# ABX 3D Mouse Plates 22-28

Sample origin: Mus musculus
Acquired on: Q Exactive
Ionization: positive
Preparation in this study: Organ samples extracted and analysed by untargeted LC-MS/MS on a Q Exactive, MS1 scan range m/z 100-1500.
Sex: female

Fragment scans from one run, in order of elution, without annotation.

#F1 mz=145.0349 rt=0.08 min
62.929(3), 72.937(1), 78.997(3), 84.960(11), 90.948(1), 97.007(6), 104.008(3), 116.996(1), 118.967(2), 121.966(16), 122.019(100), 126.955(2), 145.035(3)

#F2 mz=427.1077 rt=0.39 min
68.967(1), 77.016(1), 136.061(57), 159.028(100), 184.074(2), 205.141(1), 257.081(1), 260.869(1), 285.049(2), 291.069(28)

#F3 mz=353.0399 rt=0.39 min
51.059(3), 84.911(5), 84.960(6), 102.864(3), 193.003(29), 211.013(30), 220.998(100), 231.750(3), 239.009(51)

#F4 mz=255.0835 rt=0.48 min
120.081(15), 125.899(7), 214.917(7), 223.057(10), 232.928(13), 255.083(100)

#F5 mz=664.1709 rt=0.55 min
130.032(9), 130.049(10), 131.045(9), 142.086(20), 175.053(21), 177.032(69), 184.096(22), 231.043(31), 259.111(22), 261.126(19), 288.063(11), 293.098(71), 437.151(100), 566.192(10)

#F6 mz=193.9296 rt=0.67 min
58.065(36), 59.073(2), 84.960(3), 107.049(2), 135.044(100), 170.914(9), 188.924(26), 193.929(16)

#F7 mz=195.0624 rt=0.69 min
58.065(34), 84.960(3), 107.049(3), 135.044(100), 136.047(18), 150.102(4), 172.952(4), 195.063(3)

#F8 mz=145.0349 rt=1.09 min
78.997(2), 84.960(12), 97.007(6), 98.986(1), 104.008(2), 118.968(1), 121.966(6), 122.019(100), 140.029(1), 145.035(2)

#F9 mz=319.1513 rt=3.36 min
85.999(6), 206.930(13), 210.842(7), 224.939(11), 319.151(100)

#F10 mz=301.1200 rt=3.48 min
89.119(2), 92.912(2), 169.882(2), 206.928(3), 210.091(5), 227.081(9), 227.118(14), 240.088(4), 241.098(4), 255.112(100), 256.115(10), 275.236(2), 283.107(8), 301.116(9)

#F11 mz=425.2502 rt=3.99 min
90.016(2), 117.128(2), 185.007(3), 280.099(39), 282.114(5), 300.279(3), 319.754(3), 329.826(3), 373.184(3), 425.251(100)

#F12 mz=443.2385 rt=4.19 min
56.907(15), 57.049(15), 84.055(18), 87.107(22), 106.898(20), 229.075(81), 269.105(36), 351.185(69), 369.194(100), 387.203(72), 439.988(18)

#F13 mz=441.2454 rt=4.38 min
54.978(5), 66.888(4), 76.030(5), 159.884(5), 234.956(5), 235.024(6), 269.136(7), 365.228(8), 381.068(6), 390.292(6), 423.235(11), 441.245(100)

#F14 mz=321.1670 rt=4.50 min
81.070(4), 266.795(4), 321.167(100)

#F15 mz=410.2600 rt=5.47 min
83.000(15), 85.053(14), 97.891(17), 110.896(14), 134.899(18), 352.799(19), 410.257(100)

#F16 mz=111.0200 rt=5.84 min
55.055(1), 57.935(2), 70.942(18), 72.937(2), 77.999(8), 78.999(3), 87.004(51), 88.004(100), 88.952(8), 89.002(23), 96.009(3), 97.009(47), 98.007(11), 106.015(2)

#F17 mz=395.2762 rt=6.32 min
81.070(9), 86.097(9), 110.081(6), 165.922(7), 257.219(7), 264.141(7), 395.274(100)

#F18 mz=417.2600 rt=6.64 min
52.908(6), 86.097(18), 123.966(6), 125.000(10), 155.098(7), 178.035(8), 184.073(34), 417.261(100)

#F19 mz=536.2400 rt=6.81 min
66.999(4), 104.107(6), 184.074(8), 195.945(30), 213.956(100), 226.941(5), 269.982(59), 301.012(5), 395.352(10), 480.940(5)

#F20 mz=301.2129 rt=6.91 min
56.942(2), 57.070(2), 65.038(2), 81.038(1), 98.063(2), 111.128(2), 117.070(2), 184.074(3), 218.151(2), 301.213(100)

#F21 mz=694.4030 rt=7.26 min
80.093(4), 86.096(24), 93.933(4), 113.991(4), 146.982(20), 158.125(4), 158.178(4), 184.073(100), 306.754(4), 336.838(4), 451.326(5), 497.691(4), 525.753(4), 561.749(5)

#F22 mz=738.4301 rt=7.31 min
86.097(27), 124.999(5), 184.073(100), 185.077(19), 509.954(3), 555.362(6), 561.939(3), 620.316(3)

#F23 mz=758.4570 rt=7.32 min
60.081(3), 86.096(44), 95.085(3), 125.000(4), 146.981(4), 184.073(100), 185.077(2), 484.936(2), 575.390(13), 699.386(3)

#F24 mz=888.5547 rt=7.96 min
51.913(3), 60.081(3), 86.096(21), 96.067(4), 116.935(4), 184.073(100), 278.890(4), 283.997(15), 319.118(4), 473.443(5)

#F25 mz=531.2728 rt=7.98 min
119.085(100), 120.089(4), 133.064(11), 264.268(25), 265.272(6)

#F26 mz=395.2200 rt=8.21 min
116.972(29), 116.984(27), 131.000(20), 145.015(12), 158.995(39), 170.995(15), 173.010(51), 174.990(56), 177.005(13), 189.005(67), 203.020(12), 313.163(42), 331.177(100), 349.187(54)

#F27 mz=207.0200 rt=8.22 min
58.065(1), 84.960(1), 113.963(2), 115.964(100), 116.971(1), 124.087(1), 133.974(29), 138.980(1), 142.975(1), 148.087(2), 156.990(6), 165.113(6), 165.991(10), 184.001(13)

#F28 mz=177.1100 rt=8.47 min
53.015(5), 94.899(9), 95.086(6), 119.049(16), 135.926(15), 136.086(12), 153.937(64), 153.979(9), 177.113(100)

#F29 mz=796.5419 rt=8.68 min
83.085(3), 86.096(17), 95.085(4), 146.981(4), 184.073(38), 252.268(11), 264.268(100), 265.272(4), 569.574(3), 613.483(9), 616.607(3), 634.607(3), 639.962(3), 666.234(3)

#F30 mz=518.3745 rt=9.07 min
70.037(3), 186.078(4), 249.067(7), 305.129(24), 347.388(3), 361.193(100), 361.236(6), 362.197(8), 417.254(39), 473.314(32), 494.873(4)

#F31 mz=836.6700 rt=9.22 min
60.081(2), 86.096(14), 87.100(2), 125.000(7), 146.981(3), 184.073(100), 185.077(16), 186.077(4)

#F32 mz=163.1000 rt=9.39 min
66.087(3), 72.937(19), 90.947(4), 105.033(4), 113.964(74), 121.957(3), 122.071(5), 127.990(4), 131.974(27), 163.098(100)

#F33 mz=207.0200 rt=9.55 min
68.929(1), 115.964(100), 116.053(2), 116.972(2), 119.086(1), 133.974(27), 148.086(2), 156.990(2), 165.113(8), 165.991(8), 177.986(1), 184.001(12), 187.913(1)

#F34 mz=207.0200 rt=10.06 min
115.964(100), 116.972(2), 133.974(26), 137.889(1), 138.165(1), 156.990(2), 165.114(2), 165.991(7), 184.001(11)

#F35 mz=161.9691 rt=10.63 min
63.070(78), 64.918(95), 79.044(92), 114.069(100)

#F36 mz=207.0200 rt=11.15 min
58.065(2), 115.964(100), 116.972(3), 122.924(2), 133.974(29), 148.087(2), 152.070(2), 156.990(2), 165.991(6), 175.050(1), 184.001(11)

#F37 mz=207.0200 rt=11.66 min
53.902(2), 58.066(2), 115.964(100), 133.974(23), 165.113(5), 165.991(11), 184.002(11)

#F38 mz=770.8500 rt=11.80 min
90.976(50), 120.966(2), 146.983(1), 157.076(2), 158.964(66), 195.003(2), 195.774(1), 196.767(1), 226.951(100), 362.925(12), 363.930(2), 400.828(1), 430.914(5), 608.492(1)
